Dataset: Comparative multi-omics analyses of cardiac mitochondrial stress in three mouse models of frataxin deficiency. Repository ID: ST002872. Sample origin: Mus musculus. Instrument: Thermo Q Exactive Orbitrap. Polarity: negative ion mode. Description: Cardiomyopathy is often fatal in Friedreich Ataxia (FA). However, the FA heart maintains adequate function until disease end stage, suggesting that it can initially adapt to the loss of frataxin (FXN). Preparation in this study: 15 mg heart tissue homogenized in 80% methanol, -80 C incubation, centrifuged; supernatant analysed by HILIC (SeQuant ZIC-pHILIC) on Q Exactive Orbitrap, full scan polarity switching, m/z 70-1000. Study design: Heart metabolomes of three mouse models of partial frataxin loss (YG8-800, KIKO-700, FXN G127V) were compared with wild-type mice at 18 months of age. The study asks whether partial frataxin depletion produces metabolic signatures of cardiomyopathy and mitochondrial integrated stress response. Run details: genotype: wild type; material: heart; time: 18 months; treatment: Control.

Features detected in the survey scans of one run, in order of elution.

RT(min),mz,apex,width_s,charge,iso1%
11.54,206.013,8.6e4,7,-,-
11.54,146.475,8.4e4,9,-,-
11.54,156.005,7.6e4,50,-,-
11.54,232.083,7.4e4,13,-,-
11.54,228.036,7.2e4,9,-,-
11.54,221.067,7.1e4,112,-,-
11.54,143.108,6.9e4,177,-,-
11.54,130.998,6.8e4,5,-,-
11.54,129.033,6.4e4,7,-,-
11.54,138.031,5.2e4,6,-,-
11.54,143.046,5.1e4,23,-,-
11.54,170.082,4.5e4,44,-,-
11.54,134.025,4.0e4,14,-,-
11.56,105.019,2.6e5,8,-,-
11.56,357.134,1.9e5,11,-,-
11.56,308.098,1.7e5,7,-,-
11.56,331.055,1.6e5,11,-,-
11.56,166.018,9.9e4,13,-,-
11.56,152.002,8.3e4,9,-,-
11.56,359.044,8.0e4,6,-,-
11.56,354.061,7.9e4,10,-,-
11.56,201.981,6.2e4,9,-,-
11.58,413.081,1.5e5,9,-,-
11.58,151.040,7.0e4,450,-,-
11.58,327.997,6.4e4,7,-,-
11.58,126.003,5.3e4,20,-,-
11.58,486.092,5.2e4,7,-,-
11.58,353.037,4.9e4,8,-,-
11.58,464.110,4.8e4,8,-,-
11.58,230.067,4.5e4,9,-,-
11.58,397.988,4.5e4,11,-,-
11.58,326.073,4.4e4,13,-,-
11.58,125.011,4.2e4,7,-,-
11.58,218.010,4.0e4,5,-,-
11.58,152.046,3.8e4,69,-,-
11.60,416.141,2.1e5,8,1,20
11.60,503.113,1.3e5,16,-,-
11.60,593.144,6.1e4,7,-,-
11.60,434.124,5.5e4,13,-,-
11.60,280.020,4.9e4,5,-,-
11.60,250.019,4.8e4,6,-,-
11.60,682.128,4.3e4,14,-,-
11.60,337.052,3.3e4,7,-,-
11.62,122.025,1.9e5,10,-,-
11.62,302.055,1.3e5,10,-,-
11.62,124.004,1.3e5,38,-,-
11.62,634.153,1.1e5,7,-,-
11.62,160.025,1.1e5,16,-,-
11.62,555.065,7.2e4,12,-,-
11.62,204.034,7.2e4,8,-,-
11.62,269.088,6.2e4,12,-,-
11.62,100.961,4.4e4,34,-,-
11.62,151.999,4.2e4,62,-,-
11.62,185.057,3.6e4,10,-,-
11.62,232.046,3.5e4,8,-,-
11.62,139.999,3.4e4,27,-,-
11.62,212.979,2.7e4,9,-,-
11.62,260.089,2.6e4,10,-,-
11.64,94.981,1.3e5,97,-,-
11.64,258.038,1.1e5,7,-,-
11.64,337.078,5.5e4,10,-,-
11.64,99.045,4.6e4,10,-,-
11.64,279.083,4.5e4,5,-,-
11.64,137.003,3.7e4,43,-,-
11.64,142.015,2.9e4,20,-,-
11.64,79.957,2.8e4,11,-,-
11.64,187.061,2.6e4,9,-,-
11.66,402.125,1.1e5,7,-,-
11.66,278.034,9.9e4,9,-,-
11.66,323.047,9.2e4,5,-,-
11.66,220.028,6.4e4,10,-,-
11.66,294.993,5.9e4,22,-,-
11.66,626.603,5.1e4,6,-,-
11.66,202.036,4.8e4,16,-,-
11.68,487.100,1.7e5,10,-,-
11.68,557.080,8.0e4,12,-,-
11.68,428.026,3.6e4,7,-,-
11.68,253.057,3.2e4,9,-,-
11.68,89.007,2.6e4,10,-,-
11.68,85.126,2.6e4,6,-,-
11.70,213.017,2.7e5,12,-,-
11.70,131.990,2.4e5,7,-,-
11.70,788.090,1.8e5,13,1,30
11.70,479.093,1.3e5,12,-,-
11.70,132.069,1.2e5,7,-,-
11.70,297.076,4.4e4,11,-,-
11.70,130.015,4.3e4,72,-,-
11.70,131.054,2.7e4,26,-,-
11.72,218.067,3.3e5,12,1,9
11.72,267.072,3.2e5,12,-,-
11.72,620.137,2.0e5,7,1,26
11.72,251.052,2.0e5,23,-,-
11.72,287.038,1.3e5,13,-,-
11.72,343.118,8.2e4,12,-,-
11.72,501.075,8.1e4,12,-,-
11.72,642.120,5.8e4,7,-,-
11.72,115.921,4.8e4,11,-,-
11.72,483.077,3.8e4,17,-,-
11.72,100.988,3.2e4,23,-,-
11.72,203.067,3.2e4,13,-,-
11.72,232.028,3.2e4,9,-,-
11.72,163.040,2.7e4,9,-,-
11.72,131.662,2.7e4,7,-,-
11.72,207.008,2.6e4,20,-,-
11.72,174.947,2.5e4,21,-,-
11.74,265.068,1.2e5,12,-,-
11.74,154.012,1.1e5,15,-,-
11.74,289.026,8.9e4,10,-,-
11.74,461.096,5.6e4,13,-,-
11.74,599.093,5.5e4,6,-,-
11.74,143.976,4.8e4,11,-,-
11.74,251.989,4.5e4,15,-,-
11.74,429.059,3.6e4,9,-,-
11.74,72.009,3.5e4,7,-,-
11.74,117.075,2.6e4,17,-,-
11.74,180.030,2.6e4,10,-,-
11.76,442.069,1.6e5,9,-,-
11.76,421.024,1.4e5,10,-,-
11.76,636.199,1.2e5,12,1,25
11.76,342.911,1.1e5,7,-,-
11.76,259.057,9.3e4,11,-,-
11.76,440.051,8.6e4,10,-,-
11.76,303.023,8.1e4,10,-,-
11.76,231.955,7.2e4,11,-,-
11.76,326.907,6.5e4,10,-,-
11.76,230.007,6.3e4,12,-,-
11.76,137.987,6.0e4,38,-,-
11.76,112.015,5.6e4,58,-,-
11.76,241.012,5.5e4,9,-,-
11.76,122.033,5.4e4,17,-,-
11.76,267.939,5.0e4,10,-,-
11.76,190.959,4.4e4,10,-,-
11.76,214.021,4.2e4,16,-,-
11.76,314.065,4.1e4,10,-,-
11.76,383.973,3.6e4,14,-,-
11.76,460.025,3.5e4,10,-,-
11.76,141.056,3.4e4,48,-,-
11.76,138.056,3.1e4,32,-,-
11.76,464.051,2.7e4,5,-,-
11.78,282.944,3.6e5,9,-,-
11.78,418.069,1.3e5,12,-,-
11.78,285.979,1.0e5,11,-,-
11.78,322.000,8.2e4,7,-,-
11.78,170.046,7.8e4,23,-,-
11.78,377.997,6.5e4,6,-,-
11.78,190.951,6.4e4,7,-,-
11.78,312.057,3.3e4,11,-,-
11.80,279.027,2.9e5,5,-,-
11.80,253.050,2.3e5,11,-,-
11.80,126.003,2.2e5,9,-,-
11.80,458.049,1.2e5,10,-,-
11.80,98.967,8.9e4,22,-,-
11.80,662.102,8.0e4,16,-,-
11.80,168.005,7.0e4,17,-,-
11.80,124.991,5.3e4,5,-,-
11.80,189.962,4.7e4,11,-,-
11.80,125.900,4.5e4,26,-,-
11.82,222.978,3.3e5,10,-,-
11.82,304.079,1.9e5,14,-,-
11.82,210.911,1.0e5,12,-,-
11.82,274.105,4.7e4,17,-,-
11.82,615.154,4.1e4,9,-,-
11.82,268.937,3.4e4,6,-,-
11.84,214.033,1.7e5,15,-,-
11.84,225.062,1.3e5,14,-,-
11.84,309.032,8.9e4,14,-,-
11.84,305.996,8.3e4,19,-,-
11.84,563.183,6.9e4,20,-,-
11.84,263.009,5.7e4,7,-,-
11.84,303.013,5.6e4,10,-,-
11.84,139.007,5.0e4,32,-,-
11.84,344.917,5.0e4,12,-,-
11.84,380.086,4.9e4,6,-,-
11.84,142.998,4.2e4,26,-,-
11.84,287.987,4.2e4,6,-,-
11.84,359.041,4.1e4,6,-,-
11.84,362.928,3.9e4,5,-,-
11.84,390.071,3.7e4,7,-,-
11.84,244.960,3.3e4,6,-,-
11.84,319.009,3.0e4,9,-,-
11.86,428.058,8.6e4,9,-,-
11.86,236.015,8.2e4,10,-,-
11.86,215.056,5.1e4,17,-,-
11.86,313.004,3.8e4,22,-,-
11.86,119.039,3.7e4,17,-,-
11.86,155.035,3.6e4,48,-,-
11.86,402.068,3.2e4,6,-,-
11.86,179.063,3.1e4,8,-,-
11.86,175.047,2.9e4,6,-,-
11.86,140.986,2.8e4,17,-,-
11.86,185.045,2.8e4,12,-,-
11.88,127.999,2.1e5,43,-,-
11.88,230.022,1.4e5,13,-,-
11.88,99.006,1.3e5,62,-,-
11.88,208.028,1.2e5,9,-,-
11.88,122.000,1.1e5,208,-,-
11.88,580.122,1.0e5,10,-,-
11.88,192.988,9.1e4,9,-,-
11.88,379.069,7.5e4,10,-,-
11.88,397.079,7.4e4,13,-,-
